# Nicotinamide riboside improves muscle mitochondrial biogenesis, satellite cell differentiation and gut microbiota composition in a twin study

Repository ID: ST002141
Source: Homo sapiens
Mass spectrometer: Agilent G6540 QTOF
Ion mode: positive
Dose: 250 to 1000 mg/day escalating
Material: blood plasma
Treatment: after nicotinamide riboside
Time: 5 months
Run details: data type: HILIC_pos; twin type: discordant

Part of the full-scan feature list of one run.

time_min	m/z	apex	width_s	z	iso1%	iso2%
10.61	437.345	1.1e3	66	-	-	-
10.61	312.237	6.3e2	23	-	-	-
10.61	210.134	5.8e2	4	-	-	-
10.61	169.096	4.7e2	7	-	-	-
10.62	256.175	9.4e2	13	-	-	-
10.62	336.326	7.0e2	7	-	-	-
10.62	237.233	5.2e2	15	-	-	-
10.62	422.328	4.8e2	9	-	-	-
10.62	193.930	4.0e2	9	-	-	-
10.63	251.185	1.1e3	19	-	-	-
10.63	382.379	8.7e2	19	-	-	-
10.63	162.126	5.5e2	6	-	-	-
10.63	146.081	4.7e2	8	-	-	-
10.64	295.212	1.3e3	26	-	-	-
10.64	281.196	9.5e2	23	-	-	-
10.64	179.127	7.3e2	14	-	-	-
10.64	325.199	5.1e2	9	-	-	-
10.64	197.129	4.8e2	23	-	-	-
10.64	173.079	4.7e2	7	-	-	-
10.64	273.253	4.7e2	4	-	-	-
10.65	132.101	9.1e2	13	-	-	-
10.65	157.170	4.0e2	7	-	-	-
10.65	298.222	3.7e2	9	-	-	-
10.66	223.154	1.7e3	15	-	-	-
10.66	193.143	1.2e3	30	-	-	-
10.66	150.113	9.6e2	23	-	-	-
10.66	236.149	6.7e2	8	-	-	-
10.66	369.382	4.8e2	6	-	-	-
10.66	210.168	4.2e2	10	-	-	-
10.67	229.199	5.8e2	8	-	-	-
10.67	238.171	4.2e2	7	-	-	-
10.67	265.165	3.8e2	10	-	-	-
10.68	209.139	1.3e3	17	-	-	-
10.68	178.122	4.4e2	11	-	-	-
10.68	694.497	3.9e2	4	-	-	-
10.68	395.171	3.7e2	5	-	-	-
10.69	707.489	7.0e2	4	-	-	-
10.69	563.467	6.9e2	4	-	-	-
10.69	182.138	5.9e2	15	-	-	-
10.69	203.062	5.8e2	6	-	-	-
